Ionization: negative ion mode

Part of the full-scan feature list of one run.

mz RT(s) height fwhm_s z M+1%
174.875 607 1.9e1 4 - -
134.895 607 1.7e1 3 - -
104.932 607 6.1e0 4 - -
128.935 608 5.5e0 5 - -
675.349 609 5.6e1 7 - -
117.929 609 3.5e1 30 - -
162.984 610 2.0e1 13 - -
114.935 610 1.6e1 11 - -
134.987 610 1.5e1 16 - -
112.985 610 1.3e1 6 - -
143.992 610 7.1e0 5 - -
330.976 610 4.1e0 6 - -
100.933 610 4.8e1 18 - -
199.852 610 1.4e1 3 - -
676.345 611 2.3e1 4 - -
145.932 611 1.9e1 13 - -
125.928 612 2.8e1 7 - -
262.865 612 1.0e1 3 - -
125.872 612 5.1e0 4 - -
169.874 612 6.1e0 3 - -
129.933 612 6.1e0 7 - -
127.933 613 9.1e0 5 - -
206.974 613 3.3e1 19 - -
173.872 613 1.7e1 17 - -
168.989 614 3.0e0 4 - -
249.185 614 2.8e1 6 - -
215.863 614 6.3e0 5 - -
123.904 614 5.5e0 3 - -
118.009 614 3.0e0 5 - -
118.932 615 1.6e1 11 - -
109.943 615 5.1e0 3 - -
146.933 616 1.4e1 7 - -
187.853 616 9.1e0 5 - -
485.273 616 3.4e1 25 - -
190.924 616 1.2e1 5 - -
189.858 616 9.6e0 4 - -
101.949 616 7.4e0 5 - -
112.984 617 1.0e1 5 - -
287.782 617 7.1e0 5 - -
128.924 617 5.1e0 3 - -
